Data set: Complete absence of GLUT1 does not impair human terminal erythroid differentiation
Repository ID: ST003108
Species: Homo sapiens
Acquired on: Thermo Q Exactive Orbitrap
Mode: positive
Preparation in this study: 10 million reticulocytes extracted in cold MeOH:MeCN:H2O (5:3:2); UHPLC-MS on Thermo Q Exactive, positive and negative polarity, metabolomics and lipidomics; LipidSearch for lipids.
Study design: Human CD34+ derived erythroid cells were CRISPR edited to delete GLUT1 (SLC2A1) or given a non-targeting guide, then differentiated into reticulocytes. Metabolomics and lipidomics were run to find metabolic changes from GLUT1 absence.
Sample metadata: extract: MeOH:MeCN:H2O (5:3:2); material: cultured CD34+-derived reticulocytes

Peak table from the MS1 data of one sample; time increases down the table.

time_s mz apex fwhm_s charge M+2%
123 255.1223 2.3e5 2 - -
123 72.0690 2.1e5 5 - -
123 356.2425 1.9e5 2 1 -
123 701.5580 1.8e5 9 - -
123 732.5527 1.6e5 10 1 -
123 237.1118 1.5e5 2 - -
123 209.1170 1.1e5 2 - -
123 269.1280 1.1e5 3 - -
123 428.3746 9.4e4 2 - -
123 355.1485 8.4e4 2 - -
123 71.0612 8.0e4 7 - -
123 812.6065 8.0e4 9 - -
123 242.2111 7.9e4 2 - -
123 265.1795 7.8e4 3 - -
123 349.1408 7.3e4 3 - -
123 480.2122 7.2e4 2 - -
123 735.5716 7.1e4 14 - -
123 329.0048 6.0e4 2 - -
123 327.0077 6.0e4 2 - -
123 482.3597 5.8e4 4 1 -
123 299.1826 5.7e4 3 - -
123 546.3524 5.4e4 3 1 -
123 792.5511 4.7e4 15 - -
123 750.5419 4.5e4 14 - -
123 718.5367 3.8e4 12 1 -
123 744.5883 3.6e4 6 - -
123 722.5109 2.8e4 5 - -
123 279.2315 2.1e4 20 - -
123 730.5354 2.0e4 4 - -
123 127.1118 1.9e4 2 - -
123 317.2946 1.9e4 2 - -
123 747.5713 1.6e4 6 - -
123 322.2579 1.5e4 3 - -
124 372.3469 2.9e5 2 1 -
124 393.3080 9.9e4 2 - -
124 136.0869 6.8e4 12 - -
124 268.2631 6.7e4 2 - -
124 452.3728 5.6e4 2 - -
124 746.6039 5.4e4 11 1 -
124 138.0661 5.0e4 11 - -
124 72.0452 4.8e4 5 - -
124 780.5877 4.8e4 62 - -
124 73.0656 4.2e4 2 - -
124 90.9772 3.4e4 3 - -
124 117.0661 2.9e4 10 - -
124 381.3292 2.9e4 12 - -
124 305.1720 2.3e4 4 - -
124 772.6190 2.3e4 12 - -
124 724.5228 1.6e4 4 - -
124 107.0608 1.6e4 4 - -
124 402.3936 1.0e5 2 - -
124 315.1560 6.0e4 3 - -
124 235.1328 4.0e4 2 - -
124 152.0818 2.6e4 13 - -
124 310.2006 2.6e4 2 - -
124 375.3369 2.2e4 2 - -
124 319.3103 1.9e4 2 - -
124 510.3912 1.8e4 6 - -
124 355.0695 2.6e5 2 1 20
124 179.0926 2.5e5 9 1 -
124 331.3102 1.5e5 2 - -
124 122.0715 1.3e5 11 - -
124 327.3365 1.1e5 3 1 -
124 413.0722 7.2e4 2 - -
124 415.2109 6.7e4 2 - -
124 398.3623 5.4e4 2 - -
124 137.0821 4.8e4 10 - -
124 416.3733 4.7e4 2 1 -
124 373.0799 3.9e4 2 - -
124 437.1930 3.4e4 2 - -
124 161.0821 3.0e4 12 - -
124 197.1032 2.0e4 9 - -
124 108.0560 1.9e4 12 - -
124 84.0815 1.0e4 2 - -
125 298.3101 2.0e5 4 1 -
125 400.3780 1.6e5 2 - -
125 342.3363 1.3e5 3 1 -
125 172.1694 8.3e4 2 - -
125 379.3679 5.4e4 2 - -
125 440.4093 4.9e4 2 - -
125 161.9871 4.5e4 2 - -
125 321.1668 3.1e4 2 - -
125 823.6571 2.4e4 2 1 -
125 237.1847 2.4e4 6 - -
125 134.0713 1.8e4 10 - -
125 368.3519 3.9e4 3 - -
125 221.1510 1.9e4 2 - -
126 251.1639 1.4e5 2 - -
126 314.3413 1.3e5 2 1 -
126 123.0792 1.3e5 2 - -
126 82.0533 1.0e5 2 - -
126 279.1928 4.2e4 2 - -
126 386.3623 1.9e4 2 - -
126 256.2269 1.8e5 2 - -
126 374.3625 1.4e5 3 1 -
126 179.1066 1.3e5 2 - -
126 335.2189 5.1e4 5 - -
126 413.2869 5.0e4 2 - -
126 431.3243 3.6e4 2 - -
126 356.3519 3.3e4 3 - -
126 491.2974 2.9e4 2 - -
126 312.2165 2.6e4 1 - -
126 239.2004 2.5e4 3 - -
126 137.1325 1.7e4 6 - -
126 410.3467 1.7e4 2 - -
127 205.1222 2.2e5 2 - -
127 278.2088 1.1e5 2 - -
127 768.5873 9.8e4 3 1 28
127 723.5407 9.5e4 2 - -
127 764.5215 9.1e4 15 - -
127 546.3524 8.7e4 2 - -
127 794.5655 8.7e4 2 1 -
127 828.5502 7.6e4 2 1 -
127 790.5702 7.3e4 2 1 -
127 329.1492 6.6e4 2 - -
127 300.2894 6.1e4 2 - -
127 778.5340 6.1e4 2 1 -
127 167.0702 6.0e4 2 - -
127 835.6651 6.0e4 2 1 21
127 212.2008 5.6e4 2 - -
127 798.5360 5.1e4 3 1 -
127 450.3545 4.9e4 2 - -
127 769.5548 4.8e4 3 - -
127 741.5256 4.5e4 17 - -
127 793.5550 4.4e4 3 - -
127 796.5805 4.1e4 8 - -
127 121.0649 4.1e4 2 - -
127 742.5337 3.9e4 3 - -
127 118.0654 3.6e4 2 - -
127 796.5196 3.3e4 4 1 -
127 267.1952 3.1e4 2 - -
127 796.6137 2.9e4 4 - -
127 363.2638 2.8e4 2 - -
127 781.5914 2.7e4 43 - -
127 367.2635 2.6e4 2 - -
127 341.2504 2.6e4 6 - -
127 809.6479 2.4e4 3 - -
127 374.1410 2.3e4 2 - -
127 381.2429 2.3e4 3 - -
127 183.1743 2.2e4 7 - -
127 459.3289 2.1e4 4 - -
127 728.5581 2.0e4 9 - -
127 802.5344 2.0e4 2 - -
127 813.6109 1.8e4 11 - -
127 153.1273 1.8e4 5 - -
127 351.2139 1.7e4 2 - -
127 191.1065 1.7e4 4 - -
127 772.5222 1.6e4 2 - -
127 822.5611 1.5e4 2 - -
127 738.5045 1.4e4 5 - -
127 311.2207 1.3e4 4 - -
127 135.0666 1.3e4 9 - -
127 360.3621 2.7e5 3 1 -
127 804.5501 2.7e5 2 1 -
127 756.5509 2.0e5 2 1 -
127 816.5867 1.7e5 3 1 18
127 754.5346 1.5e5 2 1 -
127 830.5658 1.2e5 2 1 -
127 601.3470 9.3e4 3 1 -
127 728.5189 6.5e4 2 1 -
127 766.5712 4.3e4 3 1 -
127 858.5831 3.8e4 2 - -
127 792.5859 3.4e4 3 - -
127 327.2710 3.0e4 8 - -
127 779.5734 3.0e4 22 - -
127 326.3414 2.9e4 4 - -
127 824.5751 2.6e4 2 - -
127 790.5350 2.6e4 3 - -
127 820.6181 2.5e4 3 1 -
127 818.5607 2.4e4 2 - -
127 788.5177 2.3e4 3 - -
127 786.5038 2.1e4 11 - -
127 776.5519 1.8e4 23 - -
127 748.5260 1.7e4 8 - -
127 371.2766 1.7e4 5 - -
127 730.5710 1.7e4 5 - -
127 330.2274 1.7e4 26 - -
127 359.2187 1.5e4 3 - -
127 702.5388 1.5e4 12 - -
127 415.3025 1.5e4 4 - -
127 417.1677 1.5e4 2 - -
127 361.2343 1.5e4 3 - -
127 381.3835 1.3e4 2 - -
128 277.1796 3.0e5 2 1 -
128 317.1720 2.2e5 2 - -
128 282.0500 2.0e5 1 - -
128 299.0615 2.0e5 2 - -
128 221.1171 1.7e5 2 - -
128 283.0476 1.4e5 1 - -
128 239.1276 1.2e5 2 - -
128 207.0321 1.0e5 2 - -
128 248.0587 9.8e4 2 - -
128 323.0767 8.2e4 1 - -
128 293.1743 6.1e4 2 - -
128 324.0738 5.3e4 2 - -
128 140.0682 4.8e4 4 - -
128 241.1408 4.0e4 2 - -
128 269.1282 4.0e4 3 - -
128 454.3884 3.1e4 2 - -
128 300.0604 3.0e4 2 - -
128 340.2470 2.2e4 2 - -
128 369.3835 2.0e4 4 - -
128 330.2638 1.8e4 3 - -
128 251.2004 1.3e4 5 - -
128 457.3131 1.2e4 2 - -
128 289.1768 1.1e4 7 - -
128 337.0745 2.3e5 2 1 -
128 337.1040 6.0e4 2 - -
128 307.1876 5.8e4 3 - -
128 147.0440 5.6e4 2 - -
128 236.1644 5.3e4 2 - -
128 170.0963 4.9e4 3 - -
128 302.2323 3.3e4 2 - -
128 285.2054 3.0e4 3 - -
128 342.3725 2.2e4 3 - -
128 369.2608 1.5e4 4 - -
128 376.3053 2.2e5 2 1 -
128 191.1793 1.3e5 2 1 -
128 337.2345 1.1e5 3 1 -
128 135.1168 6.9e4 3 - -
128 464.3579 5.8e4 2 - -
128 332.2791 5.6e4 2 - -
128 252.1198 5.6e4 1 - -
128 360.3104 4.9e4 2 - -
128 469.3132 4.8e4 2 - -
128 124.0507 3.9e4 13 - -
128 341.2679 3.1e4 2 - -
128 213.1847 2.3e4 3 - -
128 227.2003 2.0e4 6 - -
128 526.2928 1.9e4 2 - -
128 84.0451 1.3e4 4 - -
129 381.2604 3.0e5 2 1 -
129 72.0691 2.4e5 4 - -
129 323.1590 2.2e5 6 1 -
129 420.3314 1.7e5 2 1 -
129 425.2868 1.2e5 2 1 -
129 163.0977 1.0e5 4 - -
129 404.3366 9.7e4 2 - -
129 284.2945 9.4e4 3 1 -
129 339.2503 9.0e4 4 - -
129 151.0964 6.7e4 2 - -
129 448.3627 5.1e4 2 - -
129 68.0504 3.7e4 4 - -
129 449.3628 2.5e4 2 - -
129 397.2350 1.8e4 2 - -
129 197.1899 1.6e4 6 - -
129 84.0563 1.3e4 8 - -
129 111.0557 1.2e4 6 - -
129 213.1462 1.2e4 31 - -
129 94.0531 9.9e3 3 - -
129 165.0771 9.2e3 4 - -
129 195.1015 2.9e5 2 - -
129 99.0558 2.9e5 4 - -
129 380.2556 2.5e5 18 - -
129 400.3781 2.0e5 3 1 -
129 167.0702 1.4e5 2 - -
129 487.0914 1.4e5 2 1 26
129 447.0989 9.4e4 3 1 25
129 429.0884 6.6e4 3 1 -
129 510.1674 6.1e4 3 1 -
129 465.1096 6.1e4 2 - -
129 765.5249 4.0e4 12 - -
129 193.1223 3.6e4 2 - -
129 301.1543 2.7e4 3 - -
129 264.2682 2.1e4 13 - -
129 533.4310 2.0e4 2 - -
129 339.1329 1.5e4 5 - -
129 291.1929 1.1e4 6 - -
130 123.0792 6.8e4 3 - -
130 357.2784 6.2e4 3 - -
130 327.2139 5.7e4 5 - -
130 82.0533 5.4e4 3 - -
130 95.0610 5.1e4 4 - -
130 482.1360 3.7e4 2 - -
130 391.1463 2.2e4 5 - -
130 96.0688 2.1e4 3 - -
130 826.5588 1.8e4 3 - -
130 385.2920 1.2e4 5 - -
130 429.3184 1.2e4 5 - -
130 85.0767 2.7e5 4 - -
130 87.0924 9.9e4 3 - -
130 111.0920 8.8e4 12 - -
130 126.1027 8.4e4 5 - -
130 97.0766 6.5e4 5 - -
130 110.0716 6.3e4 11 - -
130 281.1744 5.6e4 2 - -
130 547.4830 5.3e4 4 1 -
130 492.4043 5.1e4 4 - -
130 303.1564 4.6e4 2 - -
130 128.1183 4.5e4 4 - -
130 96.0562 3.8e4 4 - -
130 70.0660 3.4e4 5 - -
130 281.1647 3.1e4 3 - -
130 153.1134 3.0e4 12 - -
130 155.1290 2.3e4 13 - -
130 140.1181 1.6e4 10 - -
130 101.1078 1.4e4 4 - -
130 233.1538 1.4e4 2 - -
130 107.0608 1.3e4 5 - -
130 112.0509 1.3e4 4 - -
130 112.0635 1.2e4 3 - -
130 114.1029 1.2e4 4 - -
130 84.0815 1.2e4 5 - -
130 125.1075 1.2e4 4 - -
130 152.1182 1.0e4 6 - -
130 305.2321 9.2e3 3 - -
131 502.2923 1.6e5 4 1 -
131 778.5704 5.6e4 18 - -
131 186.1852 1.6e4 3 - -
131 90.5075 1.2e4 8 - -
131 381.1176 1.1e4 4 - -
131 321.2035 9.4e3 4 - -
131 147.0804 9.9e4 2 - -
131 312.3620 9.6e4 5 1 -
131 111.0206 9.3e4 6 - -
131 359.3416 5.5e4 5 1 -
131 255.2316 4.5e4 3 - -
131 112.0183 3.9e4 8 - -
131 524.2743 3.9e4 4 1 -
131 237.2211 2.7e4 4 - -
131 359.1596 1.6e4 3 - -
131 131.5336 1.1e4 4 - -
131 339.3367 8.0e3 2 - -
132 73.0656 8.9e4 2 - -
132 402.2376 3.9e4 21 - -
132 370.3675 3.3e4 4 - -
132 319.2242 2.7e4 15 - -
132 179.1429 1.5e4 11 - -
132 444.4044 1.4e4 3 - -
132 342.3000 1.1e4 3 - -
132 623.3547 1.6e5 2 - -
132 618.3993 1.1e5 2 - -
132 545.3103 6.9e4 2 - -
132 293.2083 6.2e4 3 - -
132 514.3945 4.9e4 2 - -
132 253.2160 4.3e4 3 - -
132 271.2264 3.6e4 3 - -
132 99.5127 2.3e4 5 - -
132 684.2020 1.6e4 12 - -
132 506.4200 1.4e4 3 - -
132 724.5224 1.0e4 18 - -
132 747.5709 8.9e3 5 - -
132 787.5072 8.0e3 5 - -
133 529.4722 1.4e5 3 1 -
133 266.2111 9.3e4 2 - -
133 221.1535 6.7e4 2 - -
133 165.0910 5.9e4 2 - -
133 426.3420 5.5e4 2 - -
133 470.3683 4.9e4 2 - -
133 431.2975 4.7e4 2 - -
133 365.2658 3.0e5 2 1 -
133 289.1535 2.1e5 2 - -
133 388.3415 1.7e5 2 1 -
133 360.3103 1.3e5 2 - -
133 387.2711 1.3e5 2 - -
133 343.2451 1.3e5 2 - -
133 459.3551 1.2e5 2 - -
133 235.1690 8.7e4 2 - -
133 382.3157 8.6e4 2 - -
133 437.3733 6.5e4 2 1 -
133 211.1092 6.2e4 2 - -
133 98.9847 5.5e4 2 - -
133 195.1226 3.4e4 2 - -
133 203.1430 2.1e4 3 - -
133 226.2163 1.3e4 17 - -
133 452.2768 1.2e4 3 - -
133 403.2408 9.5e3 11 - -
133 414.2693 8.3e3 10 - -
134 219.2105 2.2e5 3 1 -
134 432.3678 1.9e5 2 1 -
134 492.3887 1.7e5 2 1 -
134 497.3441 1.4e5 2 1 -
134 476.3940 1.4e5 2 1 -
134 200.2007 1.1e5 2 - -
134 198.1851 9.1e4 2 - -
134 417.3445 9.1e4 2 - -
134 299.2188 8.3e4 2 - -
134 151.0964 8.1e4 2 - -
134 335.2188 5.7e4 3 - -
134 163.1480 5.3e4 3 - -
134 425.2658 3.6e4 2 - -
134 528.3078 3.5e4 2 - -
134 369.2991 3.0e4 2 - -
134 321.2398 2.8e4 11 - -
134 325.2731 2.3e4 2 - -
134 121.1014 2.2e4 3 - -
134 330.2634 1.9e4 2 - -
134 202.1800 1.5e4 39 - -
134 107.0859 1.5e4 2 - -
134 299.0787 3.0e5 2 - -
134 355.0694 2.6e5 2 1 17
134 224.0630 2.3e5 2 - -
134 312.3256 2.3e5 2 1 -
134 434.1690 2.2e5 2 1 16
134 427.0672 1.6e5 2 1 26
134 365.1355 1.4e5 2 1 -
134 322.0772 1.3e5 2 - -
134 248.0586 9.3e4 1 - -
134 406.1378 8.4e4 2 - -
134 207.0321 8.4e4 2 - -
